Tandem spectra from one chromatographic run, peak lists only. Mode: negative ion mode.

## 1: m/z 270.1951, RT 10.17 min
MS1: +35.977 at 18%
59.984 285; 61.989 666; 66.001 333; 68.003 285; 71.016 285;
75.005 285; 79.959 666; 86.037 285; 88.037 285; 94.985 285;
96.959 285; 97.066 285; 98.036 285; 99.019 285; 101.057 285;
108.045 285; 110.001 285; 112.045 285; 114.027 285; 119.023 285;
120.009 285; 122.029 285; 122.978 333; 124.004 999; 125.072 666;
208.059 333; 224.185 333; 252.164 333

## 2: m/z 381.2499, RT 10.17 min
42.999 666; 59.012 666; 60.998 285; 61.987 666; 72.994 285;
76.967 285; 78.914 285; 91.024 333; 94.982 333; 96.958 333;
99.014 333; 100.002 285; 102.998 285; 122.977 333; 124.007 666;
124.997 333; 214.914 285; 221.026 333; 242.099 285; 247.210 285;
248.101 285; 274.882 666; 280.900 666; 283.265 333; 297.154 666;
313.164 666; 318.895 999; 362.893 666

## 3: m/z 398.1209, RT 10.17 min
42.005 171; 61.989 999; 119.947 200; 146.964 171; 152.085 171;
154.879 171; 157.050 171; 158.036 171; 162.014 171; 280.900 171;
281.964 171; 289.929 171; 291.955 171; 294.108 171; 296.886 171;
297.145 599; 305.949 171; 308.992 171; 309.168 171; 311.155 171;
312.167 171; 313.146 171; 319.869 200; 325.184 400; 335.946 200;
361.836 200; 379.809 200; 381.218 200

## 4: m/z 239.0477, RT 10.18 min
59.968 48; 74.991 245; 91.025 152; 149.009 71; 223.028 999

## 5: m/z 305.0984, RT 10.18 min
59.017 200; 61.988 999; 65.996 200; 78.919 599; 79.956 400;
80.964 200; 96.959 200; 122.975 200; 124.004 400; 126.020 200;
135.031 400; 147.005 200; 155.140 200; 160.990 200; 178.985 200;
196.997 171; 201.083 171; 203.005 171; 203.995 171; 204.910 200;
208.999 171; 211.240 171; 220.936 200; 226.949 400; 238.933 200;
242.916 200; 243.017 200; 267.073 200

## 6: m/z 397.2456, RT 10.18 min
59.012 666; 60.994 666; 61.991 666; 83.057 666; 89.025 666;
96.958 666; 127.043 333; 157.041 333; 185.011 333; 203.039 333;
250.044 333; 272.985 286; 274.885 333; 278.049 286; 279.013 286;
279.130 286; 281.202 286; 291.058 333; 297.152 333; 311.163 333;
312.173 999; 313.125 333; 318.890 666; 320.886 333; 339.207 666;
353.095 333; 353.251 333; 378.841 333

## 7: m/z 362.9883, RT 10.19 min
43.000 333; 57.979 285; 59.015 333; 60.991 333; 61.991 285;
66.011 285; 73.028 285; 79.951 333; 96.970 285; 100.041 285;
121.027 285; 121.994 999; 124.004 333; 131.039 333; 193.072 333;
213.006 333; 220.884 333; 225.077 333; 238.907 333; 239.979 666;
241.905 333; 243.102 666; 259.933 333; 280.894 333; 283.271 333;
302.885 333; 327.180 333; 344.891 333

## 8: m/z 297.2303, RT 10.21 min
42.000 50; 59.014 50; 61.988 126; 74.991 50; 83.048 50;
96.963 50; 119.018 100; 122.974 159; 149.014 126; 183.014 999;
183.141 50; 184.023 288; 195.148 76; 215.999 50; 251.237 50;
264.983 171; 279.238 50; 281.016 100

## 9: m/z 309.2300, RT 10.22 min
42.000 186; 45.000 186; 59.014 999; 61.992 283; 73.028 97;
78.921 97; 79.959 186; 80.916 371; 83.048 97; 96.963 601;
101.060 186; 106.044 186; 115.073 186; 119.014 186; 122.982 186;
151.113 283; 154.029 97; 161.097 371; 162.106 186; 165.034 97;
166.030 97; 179.105 725; 180.075 283; 183.014 186; 193.094 186;
195.150 186; 291.245 186; 297.148 371

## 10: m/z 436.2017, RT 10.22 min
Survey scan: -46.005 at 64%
61.988 500; 79.958 262; 119.946 262; 124.011 500; 197.021 262;
236.856 500; 248.968 262; 256.078 262; 256.929 262; 258.928 262;
274.874 262; 295.126 214; 297.155 214; 298.096 262; 307.175 214;
307.986 214; 309.166 500; 311.163 999; 311.972 262; 312.086 214;
317.885 500; 319.887 500; 324.134 262; 335.030 262; 344.855 262;
361.901 262; 363.893 500; 399.816 262

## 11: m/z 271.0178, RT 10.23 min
41.997 132; 44.998 265; 55.020 48; 59.016 84; 61.987 217;
73.029 84; 79.958 337; 81.035 84; 83.051 169; 85.064 84;
96.958 277; 114.934 84; 124.006 999; 126.039 217; 136.075 48;
145.015 84; 149.007 421; 154.951 84; 161.013 132; 178.979 84;
188.933 132; 192.906 84; 202.033 84; 225.014 84; 225.218 132;
230.069 84; 234.856 132; 252.870 169

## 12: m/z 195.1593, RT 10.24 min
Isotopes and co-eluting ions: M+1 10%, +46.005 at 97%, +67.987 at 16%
40.021 41; 59.011 41; 60.995 41; 61.991 41; 76.969 527;
79.960 41; 94.980 292; 96.963 101; 99.922 61; 106.982 41;
114.924 171; 116.927 133; 124.012 41; 130.997 41; 132.941 41;
136.935 61; 151.038 41; 158.915 168; 159.891 501; 176.891 999;
179.056 41

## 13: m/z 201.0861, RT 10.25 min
42.000 200; 42.998 400; 56.994 200; 59.016 400; 59.983 400;
60.995 200; 61.987 799; 66.010 400; 79.958 200; 82.976 200;
85.030 400; 92.025 200; 93.039 200; 96.961 799; 98.954 999;
101.004 200; 113.096 200; 115.923 400; 116.930 599; 119.018 400;
121.029 599; 123.052 200; 138.945 400; 141.896 200; 144.956 200;
155.087 200; 156.955 400; 182.983 599

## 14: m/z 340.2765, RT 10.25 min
59.014 62; 61.989 999; 83.051 92; 96.963 62; 124.008 123;
125.069 62; 183.010 189; 184.023 62; 266.183 62; 279.062 62;
312.270 92; 322.209 62

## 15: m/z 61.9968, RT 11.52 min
45.994 999

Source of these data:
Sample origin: Haliotis discus hannai
Acquired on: ABI Sciex 5600 TripleTOF
Acclimation: 30 °C for 62 days
Method: negative ion mode, HILIC
Treatment: 31 °C acute heat for 3 hours
Material: hepatopancreas
This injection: chromatography: HILIC; Acquity UPLC BEH Amide (100 x 2.1mm, 1.7µm); heat exposure: group H exposure to 31°C for 3hours
Study: Metabolomics Adaptation of Juvenile Pacific Abalone Haliotis discus hannai to Heat Stress
